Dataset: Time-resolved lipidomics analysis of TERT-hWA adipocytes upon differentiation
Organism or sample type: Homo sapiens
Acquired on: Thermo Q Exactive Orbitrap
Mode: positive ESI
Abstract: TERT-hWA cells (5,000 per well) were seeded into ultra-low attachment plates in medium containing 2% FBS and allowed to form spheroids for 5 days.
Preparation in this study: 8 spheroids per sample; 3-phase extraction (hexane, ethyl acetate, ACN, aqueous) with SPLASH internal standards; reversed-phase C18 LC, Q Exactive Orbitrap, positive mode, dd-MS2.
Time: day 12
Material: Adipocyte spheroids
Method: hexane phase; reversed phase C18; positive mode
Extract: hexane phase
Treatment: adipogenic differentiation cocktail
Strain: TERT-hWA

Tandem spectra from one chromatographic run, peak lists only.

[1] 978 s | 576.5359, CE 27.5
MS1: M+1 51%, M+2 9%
{97.006, 100.00%}
{69.071, 95.80%}
{102.092, 84.81%}
{97.102, 71.24%}
{83.086, 69.24%}
{57.071, 65.09%}
{95.086, 61.52%}
{202.108, 59.52%}
{413.111, 56.10%}
{81.071, 52.44%}

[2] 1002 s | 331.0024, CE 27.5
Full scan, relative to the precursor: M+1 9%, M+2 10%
{98.985, 100.00%}
{159.042, 26.78%}
{176.990, 13.73%}
{80.949, 5.65%}
{174.993, 5.21%}
{97.007, 3.17%}
{159.021, 2.69%}
{237.047, 2.60%}
{215.084, 2.52%}
{216.087, 2.51%}

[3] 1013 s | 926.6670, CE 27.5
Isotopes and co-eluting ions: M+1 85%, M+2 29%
{576.361, 100.00%}
{632.423, 65.28%}
{577.369, 60.35%}
{520.298, 58.69%}
{688.486, 57.08%}
{521.306, 48.00%}
{465.243, 43.97%}
{633.431, 40.16%}
{573.264, 32.71%}
{517.202, 26.66%}

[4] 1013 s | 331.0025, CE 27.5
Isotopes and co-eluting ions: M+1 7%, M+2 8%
{98.985, 100.00%}
{159.042, 26.29%}
{176.989, 12.39%}
{174.992, 5.39%}
{80.948, 3.99%}
{97.007, 3.52%}
{215.083, 3.28%}
{116.995, 2.82%}
{178.902, 2.07%}
{237.047, 2.01%}

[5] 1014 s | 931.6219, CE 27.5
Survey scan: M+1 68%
{931.623, 100.00%}
{916.595, 0.76%}
{97.008, 0.66%}

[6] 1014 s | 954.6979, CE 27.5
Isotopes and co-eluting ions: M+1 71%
{576.361, 100.00%}
{632.424, 79.00%}
{577.369, 78.03%}
{520.298, 65.97%}
{688.486, 62.79%}
{521.306, 61.33%}
{465.243, 49.56%}
{573.264, 45.83%}
{633.431, 44.70%}
{97.006, 38.33%}

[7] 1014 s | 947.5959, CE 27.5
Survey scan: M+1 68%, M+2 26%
{947.596, 100.00%}
{932.568, 1.25%}
{97.008, 1.22%}
{226.952, 1.08%}
{158.965, 1.01%}
{90.977, 1.01%}
{216.923, 0.79%}
{446.924, 0.60%}
{427.743, 0.56%}
{256.972, 0.52%}

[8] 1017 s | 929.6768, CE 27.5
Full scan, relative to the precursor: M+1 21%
{578.369, 100.00%}
{579.372, 82.57%}
{522.307, 71.83%}
{635.436, 63.92%}
{691.497, 58.84%}
{634.431, 51.76%}
{523.311, 48.95%}
{577.365, 48.24%}
{690.494, 45.97%}
{521.303, 32.15%}

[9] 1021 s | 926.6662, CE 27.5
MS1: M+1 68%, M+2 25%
{576.361, 100.00%}
{632.423, 65.92%}
{577.368, 60.79%}
{520.298, 60.01%}
{688.486, 58.40%}
{521.306, 51.61%}
{465.243, 44.14%}
{633.431, 39.40%}
{573.264, 32.20%}
{517.202, 27.88%}

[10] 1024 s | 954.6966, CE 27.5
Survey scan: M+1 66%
{576.361, 100.00%}
{632.423, 82.52%}
{577.369, 80.81%}
{521.305, 68.31%}
{688.485, 59.38%}
{465.244, 56.69%}
{633.431, 55.47%}
{520.298, 54.49%}
{573.265, 48.07%}
{517.202, 33.06%}

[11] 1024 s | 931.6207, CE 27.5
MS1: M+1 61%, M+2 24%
{931.622, 100.00%}
{795.647, 1.63%}
{916.596, 0.77%}

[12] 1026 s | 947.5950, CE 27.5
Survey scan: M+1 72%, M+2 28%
{947.596, 100.00%}
{97.007, 9.04%}
{90.978, 2.94%}
{932.559, 2.93%}
{797.486, 2.11%}
{351.891, 2.07%}
{102.128, 2.03%}
{682.319, 1.96%}
{396.396, 1.94%}
{99.073, 1.76%}

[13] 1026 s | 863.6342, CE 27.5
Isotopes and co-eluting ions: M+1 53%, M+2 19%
{795.648, 100.00%}
{541.424, 20.30%}
{519.442, 14.17%}
{569.455, 7.24%}
{547.472, 6.86%}
{97.006, 6.30%}
{590.487, 4.61%}
{109.102, 4.44%}
{81.071, 4.02%}
{88.113, 3.77%}

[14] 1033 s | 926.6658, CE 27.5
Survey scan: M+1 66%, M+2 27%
{576.361, 100.00%}
{632.424, 69.58%}
{520.298, 63.87%}
{577.369, 60.55%}
{688.486, 59.86%}
{521.306, 53.17%}
{465.244, 47.68%}
{633.431, 43.92%}
{573.265, 36.06%}
{517.202, 27.08%}

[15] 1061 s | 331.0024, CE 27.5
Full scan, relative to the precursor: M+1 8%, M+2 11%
{98.985, 100.00%}
{159.042, 28.44%}
{176.989, 11.85%}
{80.949, 6.35%}
{174.993, 5.14%}
{215.083, 3.35%}
{237.047, 3.32%}
{97.008, 2.90%}
{116.995, 2.61%}
{100.989, 2.59%}

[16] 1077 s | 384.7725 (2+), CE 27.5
{102.092, 100.00%}
{384.773, 36.21%}
{585.375, 26.46%}
{65.861, 25.05%}
{123.117, 19.98%}
{202.108, 10.88%}
{97.008, 7.78%}
{234.178, 7.78%}
{284.186, 7.26%}
{62.061, 6.76%}

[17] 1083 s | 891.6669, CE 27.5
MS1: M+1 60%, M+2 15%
{823.680, 100.00%}
{569.455, 25.05%}
{547.473, 18.90%}
{88.113, 3.48%}
{95.086, 2.95%}
{81.071, 2.49%}
{90.977, 2.49%}
{237.222, 2.49%}
{541.424, 2.44%}
{97.102, 2.02%}

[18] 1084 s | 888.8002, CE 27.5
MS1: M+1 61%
{88.113, 100.00%}
{88.076, 11.55%}
{97.006, 1.28%}

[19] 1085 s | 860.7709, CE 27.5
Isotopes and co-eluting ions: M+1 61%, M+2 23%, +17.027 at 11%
{60.082, 100.00%}
{60.056, 7.06%}
{97.006, 2.28%}
{97.009, 1.78%}
{759.735, 1.29%}
{276.880, 1.26%}
{853.856, 1.24%}
{213.120, 1.17%}
{95.086, 1.13%}
{440.736, 1.05%}

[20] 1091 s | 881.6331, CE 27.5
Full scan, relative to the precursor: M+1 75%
{80.949, 100.00%}
{823.679, 66.89%}
{569.455, 15.39%}
{97.008, 12.06%}
{547.473, 6.16%}
{81.071, 3.59%}
{121.102, 2.97%}
{536.478, 2.61%}
{541.421, 2.59%}
{67.055, 2.59%}

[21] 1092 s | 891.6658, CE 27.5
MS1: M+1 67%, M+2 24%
{823.680, 100.00%}
{569.455, 24.61%}
{547.473, 16.76%}
{97.006, 3.02%}
{81.071, 3.00%}
{83.086, 2.80%}
{88.113, 2.66%}
{237.222, 2.43%}
{541.426, 2.28%}
{109.102, 2.26%}

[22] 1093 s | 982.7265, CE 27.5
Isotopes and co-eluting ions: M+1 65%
{744.549, 100.00%}
{517.202, 63.57%}
{573.265, 61.57%}
{688.485, 60.25%}
{461.139, 52.25%}
{632.424, 50.24%}
{629.327, 42.72%}
{576.361, 26.49%}
{685.390, 25.10%}
{408.303, 23.05%}

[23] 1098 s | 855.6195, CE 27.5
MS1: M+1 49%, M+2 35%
{80.949, 100.00%}
{797.664, 53.47%}
{541.424, 5.87%}
{543.440, 4.71%}
{226.952, 4.51%}
{521.458, 4.37%}
{519.442, 3.86%}
{571.471, 2.83%}
{549.489, 2.38%}
{97.006, 2.26%}

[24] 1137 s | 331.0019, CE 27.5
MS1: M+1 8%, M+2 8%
{98.985, 100.00%}
{159.042, 23.11%}
{176.989, 11.61%}
{80.949, 4.82%}
{174.992, 4.37%}
{97.008, 2.82%}
{100.989, 2.45%}
{159.021, 2.31%}
{178.902, 2.16%}
{271.116, 1.89%}

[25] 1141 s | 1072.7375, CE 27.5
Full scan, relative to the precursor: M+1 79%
{722.434, 100.00%}
{834.559, 86.28%}
{778.496, 85.40%}
{666.371, 54.83%}
{723.441, 45.00%}
{667.379, 43.70%}
{611.316, 39.58%}
{779.504, 26.61%}
{610.308, 21.61%}
{835.567, 15.42%}

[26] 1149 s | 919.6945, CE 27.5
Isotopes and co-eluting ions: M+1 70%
{851.711, 100.00%}
{597.486, 16.56%}
{575.504, 12.60%}
{569.455, 9.95%}
{547.473, 7.13%}
{88.113, 3.25%}
{97.007, 2.70%}
{95.086, 2.54%}
{237.221, 1.91%}
{90.977, 1.76%}

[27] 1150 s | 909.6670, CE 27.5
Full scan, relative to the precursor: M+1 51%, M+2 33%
{80.949, 100.00%}
{851.711, 71.83%}
{597.487, 14.50%}
{575.504, 7.42%}
{569.456, 6.98%}
{547.474, 5.18%}
{95.086, 3.80%}
{83.086, 2.64%}
{81.071, 2.48%}
{69.071, 2.42%}

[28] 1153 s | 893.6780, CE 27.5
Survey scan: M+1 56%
{825.695, 100.00%}
{571.471, 14.97%}
{549.489, 11.70%}
{569.456, 9.27%}
{547.473, 7.09%}
{543.438, 3.13%}
{597.486, 2.95%}
{95.086, 2.88%}
{88.113, 2.85%}
{90.977, 2.70%}

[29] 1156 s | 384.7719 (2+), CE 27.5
{102.092, 100.00%}
{384.773, 32.52%}
{585.375, 24.35%}
{123.117, 17.64%}
{66.398, 12.30%}
{202.108, 7.90%}
{284.186, 6.87%}
{234.178, 6.70%}
{62.061, 6.57%}
{586.376, 5.76%}

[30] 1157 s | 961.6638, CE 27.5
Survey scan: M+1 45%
{825.695, 100.00%}
{571.471, 17.40%}
{549.489, 12.07%}
{97.007, 12.06%}
{569.455, 11.49%}
{547.472, 5.48%}
{95.086, 3.22%}
{825.778, 2.37%}
{237.221, 2.00%}
{228.952, 1.98%}
